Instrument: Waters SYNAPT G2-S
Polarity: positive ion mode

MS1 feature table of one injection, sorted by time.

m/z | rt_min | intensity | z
814.0484 | 14.38 | 2.2e3 | 2
761.9788 | 14.46 | 7.2e3 | -
814.4118 | 14.46 | 6.0e3 | 1
762.4066 | 14.46 | 4.6e3 | -
769.4183 | 14.46 | 4.5e3 | -
841.7746 | 14.46 | 3.8e3 | -
841.2589 | 14.46 | 3.8e3 | -
817.4063 | 14.46 | 2.8e3 | -
763.5019 | 14.46 | 2.5e3 | -
848.5650 | 14.46 | 2.1e3 | -
792.1583 | 14.52 | 6.2e3 | -
791.9056 | 14.61 | 7.4e3 | 3
792.4013 | 14.61 | 5.8e3 | -
679.2069 | 14.61 | 5.4e3 | -
679.3495 | 14.61 | 5.1e3 | -
803.9071 | 14.61 | 3.2e3 | -
803.8050 | 14.61 | 3.1e3 | -
705.2992 | 14.61 | 3.0e3 | -
828.7756 | 14.61 | 1.9e3 | -
846.3617 | 14.67 | 4.1e3 | -
818.8686 | 14.67 | 2.5e3 | -
794.4105 | 14.67 | 2.4e3 | 2
635.1366 | 14.67 | 2.3e3 | -
713.2164 | 14.67 | 2.0e3 | -
614.1600 | 14.67 | 1.9e3 | -
845.6560 | 14.75 | 3.1e3 | -
725.2162 | 14.75 | 2.6e3 | -
847.4344 | 14.75 | 2.5e3 | -
821.4094 | 14.75 | 2.5e3 | -
843.0893 | 14.75 | 2.1e3 | -
769.3265 | 14.81 | 6.9e3 | -
846.0615 | 14.81 | 6.3e3 | -
825.4327 | 14.81 | 3.3e3 | -
651.1095 | 14.81 | 3.1e3 | -
830.4201 | 14.81 | 3.1e3 | -
848.0610 | 14.81 | 3.1e3 | -
840.1604 | 14.81 | 3.0e3 | -
827.4223 | 14.81 | 2.9e3 | -
820.4074 | 14.81 | 2.9e3 | -
848.1506 | 14.81 | 2.7e3 | -
810.1471 | 14.81 | 1.9e3 | -
845.8548 | 14.87 | 6.3e3 | -
846.0504 | 14.87 | 4.7e3 | -
768.9640 | 14.87 | 4.5e3 | -
810.2785 | 14.87 | 3.5e3 | -
771.3928 | 14.87 | 2.4e3 | -
840.3893 | 14.87 | 1.8e3 | -
846.1687 | 14.96 | 6.2e3 | -
769.0609 | 14.96 | 3.8e3 | -
822.4195 | 14.96 | 3.3e3 | -
771.3243 | 14.96 | 3.1e3 | -
773.2276 | 14.96 | 2.8e3 | -
773.4055 | 14.96 | 2.5e3 | -
849.2329 | 14.96 | 2.0e3 | -
769.2348 | 15.02 | 6.7e3 | -
845.9656 | 15.02 | 6.4e3 | -
705.2168 | 15.02 | 6.0e3 | -
846.1551 | 15.02 | 5.4e3 | -
705.1344 | 15.02 | 4.6e3 | -
846.2520 | 15.02 | 4.1e3 | -
705.0488 | 15.02 | 4.0e3 | 3
830.9289 | 15.02 | 3.0e3 | -
769.6059 | 15.02 | 2.6e3 | -
830.7456 | 15.02 | 2.3e3 | -
830.7968 | 15.02 | 2.3e3 | -
832.4202 | 15.02 | 2.0e3 | -
769.1436 | 15.10 | 5.9e3 | -
846.2629 | 15.10 | 5.1e3 | -
651.1190 | 15.10 | 1.7e3 | -
790.4060 | 15.16 | 2.8e3 | -
824.2707 | 15.16 | 2.0e3 | -
484.7515 | 15.25 | 3.5e3 | 3
678.1255 | 15.25 | 3.0e3 | -
442.1284 | 15.31 | 4.3e3 | -
133.0971 | 15.31 | 4.1e3 | -
721.5017 | 15.31 | 3.9e3 | -
622.3200 | 15.31 | 3.6e3 | -
115.0863 | 15.31 | 2.4e3 | -
829.7531 | 15.31 | 2.3e3 | -
328.2078 | 15.31 | 1.9e3 | -
467.0716 | 15.37 | 5.0e3 | 1
700.1703 | 15.37 | 2.7e3 | -
618.0908 | 15.37 | 2.4e3 | -
622.0714 | 15.37 | 2.2e3 | 2
631.1390 | 15.37 | 2.0e3 | -
347.1205 | 15.37 | 2.0e3 | -
549.1502 | 15.37 | 1.9e3 | -
567.1599 | 15.37 | 1.8e3 | -
225.1236 | 15.37 | 1.7e3 | -
426.1541 | 15.37 | 1.5e3 | -
291.1548 | 15.37 | 1.1e3 | -
128.0708 | 15.37 | 8.9e2 | -
687.1940 | 15.45 | 5.2e3 | -
309.1654 | 15.45 | 2.9e3 | -
829.7671 | 15.45 | 2.9e3 | -
533.1748 | 15.45 | 1.8e3 | -
273.1442 | 15.45 | 1.0e3 | -
713.2170 | 15.51 | 1.8e3 | -
841.2685 | 15.51 | 1.0e3 | -
158.0924 | 15.59 | 3.4e3 | -
